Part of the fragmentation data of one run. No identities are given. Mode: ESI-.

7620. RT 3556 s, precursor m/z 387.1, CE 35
341.1 100
369.2 12

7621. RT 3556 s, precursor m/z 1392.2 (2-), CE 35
863.6 35
864.6 7
960.5 11
961.4 5
1071.5 30
1089.6 11
1121.0 10
1121.7 11
1130.7 8
1352.7 5
1362.3 5
1365.4 13
1374.3 100
1374.9 37
1660.1 4
1661.2 4
1676.9 20
1678.0 15
1804.9 14
1805.9 7
1806.8 4
1823.4 4
1884.7 10
1885.5 4
1902.7 30
1903.8 8

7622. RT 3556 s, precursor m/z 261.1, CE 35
243.2 100

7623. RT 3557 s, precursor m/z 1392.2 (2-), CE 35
863.5 18
864.6 5
960.3 4
961.4 4
962.5 5
1071.5 12
1072.7 7
1121.3 9
1122.1 5
1130.3 6
1362.7 6
1365.9 8
1374.5 57
1375.4 20
1660.4 5
1676.8 10
1677.7 12
1805.0 8
1805.9 6
1806.8 4
1902.8 14
1904.0 10
1904.9 5
1984.6 100

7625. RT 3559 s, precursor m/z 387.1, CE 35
341.2 100
350.4 4
351.2 8
368.5 6
369.4 11

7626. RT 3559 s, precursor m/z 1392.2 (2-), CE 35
830.2 6
863.6 19
960.6 13
961.6 5
1071.6 24
1072.4 6
1089.6 7
1121.3 26
1186.6 9
1195.6 7
1292.1 5
1362.6 5
1374.4 100
1375.4 11
1579.7 5
1659.9 6
1661.0 6
1676.8 31
1677.9 6
1805.0 6
1806.0 10
1884.9 9
1902.8 19
1903.7 4

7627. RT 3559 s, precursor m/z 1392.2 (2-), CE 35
863.7 18
1071.4 38
1121.2 14
1129.8 7
1180.9 6
1251.8 9
1276.8 6
1300.7 20
1309.8 4
1366.0 8
1371.3 8
1374.3 100
1579.9 11
1659.7 9
1676.3 19
1677.0 21
1804.9 14
1884.9 8
1902.9 22
1952.9 4

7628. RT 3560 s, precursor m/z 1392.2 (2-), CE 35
547.0 4
863.5 13
864.4 6
960.9 8
1071.5 17
1072.5 11
1121.6 8
1301.2 13
1362.6 5
1366.1 7
1374.8 100
1580.2 5
1660.8 7
1677.0 9
1677.8 28
1678.9 7
1804.8 5
1806.0 17
1903.1 5
1904.0 18
1905.1 5

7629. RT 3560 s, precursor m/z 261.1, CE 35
243.1 100

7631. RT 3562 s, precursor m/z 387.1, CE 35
341.2 100
351.3 7
369.2 13

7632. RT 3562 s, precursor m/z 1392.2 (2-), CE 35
863.7 36
961.5 9
1071.5 13
1121.2 28
1130.2 10
1176.5 4
1187.2 6
1362.1 17
1366.2 7
1374.4 100
1375.3 6
1676.8 25
1804.7 9
1805.8 16
1867.1 4
1884.8 9
1902.7 18
1904.2 12
1988.5 5

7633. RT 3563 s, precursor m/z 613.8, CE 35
271.0 18
405.0 15
411.2 25
472.5 9
493.3 22
495.7 14
506.9 11
517.3 11
519.2 7
539.1 9
543.2 14
544.6 21
551.1 10
552.2 60
555.0 7
565.4 24
567.5 100
569.1 43
570.6 30
574.2 10
575.4 9
577.3 12
591.4 9
593.2 13
595.0 19
596.0 49
599.7 89

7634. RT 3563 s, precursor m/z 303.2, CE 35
267.2 26
285.2 100

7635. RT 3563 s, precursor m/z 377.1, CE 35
161.1 15
245.2 5
263.2 12
281.2 5
316.2 4
331.2 11
340.6 11
341.3 100
359.3 27

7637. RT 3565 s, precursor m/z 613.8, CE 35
201.7 12
262.9 8
267.9 15
272.1 49
277.3 8
300.0 25
393.2 12
398.3 19
427.9 21
434.0 5
455.1 18
494.7 13
498.9 36
515.3 12
517.5 33
518.4 31
523.1 16
539.4 17
541.7 9
544.3 8
545.2 16
555.1 8
568.0 100
570.5 25
577.2 82
578.2 12
583.9 50
595.1 17
597.4 20

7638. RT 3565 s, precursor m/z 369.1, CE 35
323.1 100
325.1 8
333.1 14
351.0 37

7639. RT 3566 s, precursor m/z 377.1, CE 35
215.0 11
287.2 5
296.4 4
305.2 4
331.1 14
333.2 6
341.1 100
343.2 4
358.3 10
359.3 8

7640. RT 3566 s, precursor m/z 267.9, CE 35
177.9 100
190.1 11
194.0 6
207.9 29
209.1 7
210.0 5
224.0 6
231.2 7
238.1 17
249.4 16
250.2 8

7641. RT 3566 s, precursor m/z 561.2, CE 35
271.2 20
337.0 8
345.0 14
399.6 15
443.1 8
465.4 7
469.6 27
471.3 8
473.0 14
477.0 15
479.6 57
487.6 22
489.4 18
498.0 50
514.9 100
517.4 22
519.3 28
525.0 50
532.2 6
534.7 18
543.2 97
544.2 7

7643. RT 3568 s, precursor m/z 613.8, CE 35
204.9 27
215.0 18
274.9 14
301.0 37
332.0 14
341.3 19
389.2 9
397.4 26
469.3 18
504.4 34
516.4 70
525.9 13
532.2 58
542.2 84
546.0 53
546.9 42
549.5 18
556.3 21
566.1 32
567.0 70
567.9 73
569.1 100
575.5 14
576.2 38
577.7 78
594.0 29
595.3 90
596.9 36
599.2 61
604.7 13

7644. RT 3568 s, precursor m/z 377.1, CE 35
178.8 5
281.4 6
287.3 5
290.2 6
293.0 5
313.3 6
331.3 8
333.3 4
341.2 100
358.6 23
359.5 17

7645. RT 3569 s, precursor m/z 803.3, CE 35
641.4 100

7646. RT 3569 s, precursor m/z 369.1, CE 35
323.2 100
325.0 8
341.3 7
350.3 5
351.3 26

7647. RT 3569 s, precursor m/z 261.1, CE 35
243.1 100

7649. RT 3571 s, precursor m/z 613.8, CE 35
177.7 13
237.2 26
252.2 10
268.9 20
292.2 15
329.2 31
341.1 16
342.1 21
385.9 39
455.8 5
484.6 30
485.3 13
494.5 13
502.1 10
523.4 9
524.1 9
539.0 9
545.6 45
555.3 18
566.9 31
568.1 57
569.8 19
575.4 14
577.0 7
578.1 58
591.0 40
595.7 100
596.5 57

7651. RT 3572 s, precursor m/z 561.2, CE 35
203.1 20
222.4 17
258.4 39
289.2 29
292.0 15
294.4 23
318.2 11
323.3 12
349.2 9
361.0 38
415.3 17
427.2 6
437.1 11
442.3 30
446.4 8
449.7 65
455.3 11
458.8 30
463.6 13
465.4 28
471.6 17
489.1 17
498.2 22
500.3 18
501.0 15
503.2 10
505.1 39
513.1 18
515.2 67
525.1 44
532.2 53
533.9 63
538.2 12
542.3 100
543.1 17
545.8 17

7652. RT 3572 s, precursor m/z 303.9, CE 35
267.3 18
268.0 24
269.1 4
285.2 100
286.3 21

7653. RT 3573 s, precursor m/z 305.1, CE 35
100.9 6
113.0 6
117.1 5
126.9 4
151.2 4
155.0 6
167.2 11
175.1 5
179.0 8
185.1 7
186.9 4
190.9 6
199.0 4
205.1 6
209.0 50
215.1 15
225.0 6
234.0 12
235.3 5
243.2 8
244.9 9
246.1 4
259.0 12
261.2 9
262.6 5
268.2 17
269.1 20
269.8 9
271.4 5
275.1 4
277.3 16
286.2 74
287.2 100

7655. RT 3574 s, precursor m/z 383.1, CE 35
251.1 5
283.1 7
293.1 13
323.2 46
337.0 10
339.0 12
341.2 100
345.1 4
347.0 5
365.2 41

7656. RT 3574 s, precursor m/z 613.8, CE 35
182.8 16
225.3 10
240.1 11
267.1 23
271.3 40
311.0 21
503.1 19
513.3 21
517.0 11
535.4 20
539.4 42
546.3 76
550.4 26
554.1 19
565.7 49
567.1 79
570.0 57
575.0 12
583.3 100
595.4 80
596.1 9
598.9 50
613.9 34

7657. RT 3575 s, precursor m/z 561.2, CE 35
236.1 9
305.0 7
313.1 7
387.4 12
398.5 7
411.0 14
455.4 25
460.2 11
465.4 8
470.7 14
473.8 9
476.4 12
478.1 35
487.2 8
489.2 18
492.7 15
500.6 37
501.5 9
506.2 6
509.9 19
515.2 30
522.2 6
524.9 8
526.0 15
543.0 100

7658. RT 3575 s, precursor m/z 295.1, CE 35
101.0 17
103.1 7
113.1 21
119.0 8
127.0 18
130.8 6
132.9 21
139.0 7
141.1 4
142.9 19
156.7 5
161.0 53
166.9 5
175.0 10
180.9 5
183.1 4
191.0 5
205.0 10
210.2 9
215.2 5
217.1 5
231.0 5
233.4 6
235.1 29
248.9 16
251.2 30
253.3 9
257.3 12
259.1 18
260.1 13
265.2 15
267.5 5
276.3 19
277.2 100
277.8 8
279.2 8

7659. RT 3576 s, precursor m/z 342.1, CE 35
113.0 35
114.2 15
118.9 31
124.6 10
137.0 18
144.0 17
161.0 30
162.0 25
171.4 14
179.0 99
179.9 39
182.8 17
199.2 8
201.0 7
213.2 9
216.0 10
220.1 7
224.4 13
227.4 7
235.1 9
261.5 8
279.5 11
283.1 10
284.0 15
287.0 12
296.3 17
297.4 21
298.2 68
298.9 20
305.8 50
311.9 10
313.0 31
323.1 100
324.2 46
325.2 29
326.5 23

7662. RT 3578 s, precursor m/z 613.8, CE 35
219.2 11
305.1 16
311.0 40
371.3 28
405.2 23
420.9 16
438.2 65
441.4 34
442.1 12
463.4 26
469.3 19
496.8 21
517.8 34
524.9 10
528.9 14
530.1 23
535.0 16
546.0 5
555.5 10
559.2 26
567.9 42
571.8 38
577.2 19
578.0 48
582.5 43
585.5 11
595.0 71
595.8 100
605.4 18
611.3 37

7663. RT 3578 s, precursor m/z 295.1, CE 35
98.9 7
100.8 6
112.8 27
115.0 7
123.1 7
131.0 23
133.1 6
137.0 9
139.0 9
143.0 7
153.1 7
155.0 5
157.2 5
160.9 51
169.0 5
181.0 8
197.4 16
203.1 7
205.1 5
213.0 9
215.1 15
216.2 7
223.1 9
226.2 8
229.3 16
231.0 20
234.9 36
249.0 42
251.1 20
252.2 6
259.1 17
265.2 12
267.2 13
275.9 8
277.2 100
279.9 5

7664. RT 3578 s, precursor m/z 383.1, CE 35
271.2 6
293.2 15
308.4 4
321.0 10
323.1 60
337.0 10
338.4 8
339.3 11
341.2 100
347.4 10
363.1 5
365.2 38

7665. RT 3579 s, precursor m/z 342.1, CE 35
113.0 13
114.1 4
119.1 7
125.8 6
143.0 24
143.8 5
156.1 4
161.9 18
178.9 65
180.1 63
185.0 6
200.2 15
220.9 6
222.0 4
229.3 8
246.0 9
263.3 4
267.4 6
280.3 10
282.0 10
283.4 11
285.1 4
295.4 10
296.3 4
298.0 7
306.1 14
307.0 5
323.4 100
324.2 48
325.3 18
334.8 4

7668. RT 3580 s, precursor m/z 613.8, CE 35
256.0 26
279.6 16
310.7 47
325.8 26
341.2 10
345.4 51
372.2 5
387.4 17
401.1 37
447.0 21
473.7 9
476.0 67
481.2 26
485.7 15
487.4 11
513.4 100
514.1 15
517.3 69
519.0 35
529.3 18
534.4 37
540.1 10
554.2 26
556.3 25
564.3 58
568.5 20
569.4 38
570.1 35
582.5 56
584.2 18
585.1 42
595.0 78
596.1 54
599.0 12
613.7 50

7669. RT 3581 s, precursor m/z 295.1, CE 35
96.9 23
101.0 23
113.0 53
115.1 23
120.9 12
127.0 40
129.1 12
131.0 12
133.0 8
143.1 61
144.8 41
151.1 14
156.8 14
161.0 34
165.2 18
180.9 13
183.0 10
185.0 8
195.1 11
199.2 24
203.1 11
205.2 10
207.1 20
213.2 17
217.2 39
227.2 10
235.0 12
237.0 20
239.3 9
249.2 20
251.0 67
259.2 9
260.1 12
276.6 28
277.2 100
279.2 35

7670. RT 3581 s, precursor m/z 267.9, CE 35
149.1 5
161.9 5
178.0 100
207.9 9
208.9 5
223.2 6
237.9 7
249.4 23
250.2 6

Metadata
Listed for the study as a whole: food metagenome, blank sample
Mass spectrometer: LTQ-FT (Thermo Fisher Scientific)
Sample: organism: food metagenome; food: Lactic acid bacteria beverages
Data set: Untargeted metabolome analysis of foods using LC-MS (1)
